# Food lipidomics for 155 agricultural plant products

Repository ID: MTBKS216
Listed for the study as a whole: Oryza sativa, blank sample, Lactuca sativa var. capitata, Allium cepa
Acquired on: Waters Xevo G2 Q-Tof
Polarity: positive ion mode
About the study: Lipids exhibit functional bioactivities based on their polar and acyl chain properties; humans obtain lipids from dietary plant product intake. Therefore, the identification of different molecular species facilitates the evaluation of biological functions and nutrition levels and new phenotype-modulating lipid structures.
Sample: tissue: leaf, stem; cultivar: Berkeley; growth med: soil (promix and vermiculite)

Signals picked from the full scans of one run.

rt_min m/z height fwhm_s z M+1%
6.38 895.529 4.9e2 21 - -
6.38 462.386 4.4e2 9 - -
6.38 556.457 4.1e2 9 - -
6.38 139.121 3.0e2 12 - -
6.40 784.558 9.3e2 12 - -
6.40 833.227 7.1e2 6 - -
6.40 780.030 6.1e2 8 1 58
6.42 425.801 1.4e3 19 - -
6.42 749.602 7.0e2 8 - -
6.42 760.572 6.6e2 32 - -
6.42 190.959 6.4e2 11 - -
6.42 808.556 4.5e2 10 - -
6.42 551.421 4.1e2 10 - -
6.42 946.757 4.0e2 6 - -
6.42 165.124 3.5e2 7 - -
6.44 536.436 1.1e3 9 - -
6.44 868.663 6.1e2 6 - -
6.44 753.730 3.7e2 6 - -
6.44 568.435 3.3e2 6 - -
6.44 1443.910 3.3e2 13 - -
6.46 391.281 1.3e3 16 - -
6.46 536.425 9.1e2 11 - -
6.46 461.370 6.8e2 5 - -
6.46 554.561 3.8e2 7 - -
6.48 581.465 1.2e3 12 - -
6.48 896.705 9.2e2 13 1 47
6.48 847.725 7.9e2 5 - -
6.48 822.660 6.2e2 11 - -
6.48 826.601 4.5e2 14 - -
6.48 426.300 4.2e2 8 - -
6.50 710.464 4.0e2 11 - -
6.50 788.603 3.6e2 8 - -
6.50 875.558 3.4e2 8 - -
6.51 783.636 1.2e3 6 - -
6.51 906.782 8.7e2 4 - -
6.51 715.498 5.7e2 6 - -
6.51 188.962 4.8e2 10 - -
6.51 747.595 4.7e2 6 - -
6.51 821.646 4.1e2 9 - -
6.51 785.663 3.9e2 13 - -
6.53 859.704 1.1e3 10 - -
6.53 149.928 4.2e2 16 - -
6.53 832.710 3.1e2 4 - -
6.54 413.794 9.3e2 9 2 60
6.54 475.435 7.0e2 5 - -
6.54 125.108 5.0e2 4 - -
6.54 757.549 4.8e2 10 - -
6.54 908.517 4.6e2 10 - -
6.54 760.590 4.1e2 14 - -
6.54 169.134 4.0e2 4 - -
6.54 898.735 3.3e2 3 - -
6.54 183.147 3.2e2 14 - -
6.54 652.664 3.1e2 7 - -
6.56 759.563 7.6e2 7 - -
6.56 338.344 4.0e2 24 - -
6.56 763.615 3.2e2 6 - -
6.57 507.518 1.0e3 5 - -
6.57 695.626 9.5e2 6 - -
6.57 885.746 5.7e2 10 - -
6.57 425.789 4.9e2 9 - -
6.57 716.522 3.3e2 18 - -
6.57 765.593 3.2e2 16 - -
6.57 785.538 3.1e2 4 - -
6.57 756.554 9.2e2 17 - -
6.57 781.618 8.3e2 8 - -
6.57 575.550 7.1e2 5 - -
6.57 757.531 5.0e2 4 - -
6.57 1038.761 4.1e2 4 - -
6.57 688.487 3.2e2 5 - -
6.58 782.561 1.0e3 2 - -
6.58 690.522 8.8e2 5 - -
6.58 551.429 4.5e2 7 - -
6.59 857.684 9.1e2 3 - -
6.59 894.540 8.4e2 8 - -
6.59 874.720 6.6e2 9 - -
6.59 1465.006 5.4e2 3 - -
6.59 883.538 3.8e2 9 - -
6.59 691.500 3.6e2 10 - -
6.59 651.578 3.5e2 4 - -
6.59 583.567 2.9e2 3 - -
6.60 171.151 7.8e2 4 - -
6.60 698.683 4.3e2 3 - -
6.61 1076.829 1.3e3 3 - -
6.61 391.290 9.8e2 6 - -
6.61 1078.840 7.2e2 3 - -
6.61 865.683 6.4e2 2 - -
6.61 697.475 5.0e2 2 - -
6.61 1445.937 3.5e2 5 - -
6.61 429.317 3.0e2 4 - -
6.62 697.689 1.4e3 6 - -
6.62 545.547 8.0e2 3 - -
6.62 781.542 7.8e2 2 - -
6.62 1037.767 4.2e2 4 - -
6.63 896.705 8.5e2 3 - -
6.63 868.688 7.2e2 8 - -
6.63 895.542 5.2e2 4 - -
6.63 1461.986 4.9e2 3 - -
6.63 1039.806 4.0e2 2 - -
6.64 690.497 9.3e2 4 - -
6.64 544.545 9.3e2 9 - -
